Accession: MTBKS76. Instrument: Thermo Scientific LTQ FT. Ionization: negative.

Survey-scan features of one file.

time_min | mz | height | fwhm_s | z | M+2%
67.32 | 571.292 | 1.3e4 | 28 | 1 | -
67.46 | 714.513 | 1.5e4 | 862 | - | -
67.63 | 283.062 | 6.9e3 | 14 | 1 | -
67.77 | 562.319 | 8.2e3 | 21 | 1 | -
67.90 | 544.269 | 1.3e4 | 13 | 1 | -
67.90 | 279.234 | 5.6e3 | 16 | 1 | -
68.14 | 566.350 | 5.7e3 | 53 | 1 | -
68.28 | 597.308 | 6.8e3 | 23 | 1 | 5
68.33 | 480.973 | 8.9e3 | 14 | 1 | -
68.47 | 571.292 | 1.3e4 | 22 | 1 | 4
68.56 | 831.509 | 3.9e4 | 240 | 1 | -
68.56 | 715.516 | 6.9e3 | 859 | - | -
68.84 | 597.308 | 7.6e3 | 23 | 1 | -
68.94 | 540.334 | 1.7e4 | 46 | 1 | 4
68.94 | 431.246 | 5.9e3 | 23 | 1 | -
69.23 | 265.149 | 1.4e4 | 18 | 1 | -
69.48 | 1145.702 | 1.1e4 | 179 | - | -
69.52 | 309.208 | 6.0e3 | 11 | - | -
69.87 | 309.208 | 5.1e3 | 13 | - | -
69.93 | 597.308 | 5.1e3 | 51 | 1 | -
70.29 | 218.963 | 1.2e4 | 369 | - | -
70.95 | 571.292 | 8.1e3 | 19 | 1 | -
70.99 | 758.547 | 3.9e4 | 103 | 1 | 12
70.99 | 712.542 | 1.9e4 | 107 | - | -
71.26 | 713.545 | 8.4e3 | 100 | - | -
71.26 | 220.960 | 7.9e3 | 317 | - | -
71.26 | 932.515 | 5.1e3 | 90 | - | -
71.30 | 530.970 | 4.9e3 | 20 | - | -
71.43 | 736.497 | 2.5e4 | 243 | - | -
71.58 | 452.280 | 2.8e4 | 18 | 1 | -
71.58 | 961.619 | 5.9e3 | 211 | - | -
71.68 | 295.229 | 7.3e3 | 16 | 1 | -
72.01 | 737.501 | 1.1e4 | 242 | - | -
72.59 | 709.370 | 2.8e4 | 14 | 1 | 9
73.92 | 833.524 | 9.4e3 | 300 | 1 | 14
75.32 | 564.333 | 5.2e3 | 63 | 1 | -
75.61 | 751.380 | 4.0e4 | 14 | 1 | 11
76.13 | 985.618 | 6.3e3 | 66 | 1 | 25
77.35 | 737.400 | 5.7e3 | 18 | 1 | 12
77.59 | 758.547 | 1.5e4 | 59 | 1 | -
77.70 | 712.541 | 1.2e4 | 63 | 1 | 10
77.76 | 935.581 | 9.4e3 | 38 | 1 | 18
77.76 | 1155.555 | 4.8e3 | 35 | 1 | 87
77.82 | 1049.576 | 1.4e4 | 38 | 1 | 19
78.23 | 621.440 | 7.9e3 | 57 | 1 | 9
78.28 | 815.504 | 1.0e4 | 85 | 1 | 12
78.34 | 959.601 | 1.1e4 | 53 | 1 | 16
78.59 | 739.515 | 5.0e3 | 267 | - | -
78.76 | 738.512 | 1.1e4 | 284 | - | -
78.94 | 689.587 | 6.5e3 | 326 | - | -
79.41 | 983.602 | 1.3e4 | 49 | 1 | 28
79.82 | 861.548 | 7.8e3 | 399 | - | -
79.87 | 863.546 | 6.4e3 | 385 | - | -
79.93 | 688.584 | 3.0e4 | 329 | - | -
80.20 | 575.146 | 5.1e3 | 13 | - | -
80.54 | 668.253 | 5.3e3 | 38 | 1 | 7
83.72 | 833.360 | 1.2e4 | 11 | 1 | 68
83.72 | 1041.642 | 9.6e3 | 11 | 1 | -
83.72 | 668.253 | 7.6e3 | 11 | 1 | -
83.72 | 1049.293 | 6.1e3 | 11 | - | -
83.72 | 710.264 | 5.4e3 | 11 | - | -
83.98 | 502.852 | 1.6e4 | 12 | - | -
83.98 | 833.361 | 1.3e4 | 9 | 1 | 67
83.98 | 1041.644 | 1.2e4 | 12 | 1 | 22
83.98 | 668.254 | 1.2e4 | 9 | 1 | -
83.98 | 504.849 | 1.0e4 | 19 | - | -
83.98 | 500.854 | 8.6e3 | 19 | - | -
83.98 | 1049.295 | 7.6e3 | 9 | 1 | 72
83.98 | 710.264 | 7.2e3 | 16 | 1 | -
83.98 | 1178.436 | 5.7e3 | 12 | 1 | 21
83.98 | 728.275 | 5.2e3 | 9 | - | -
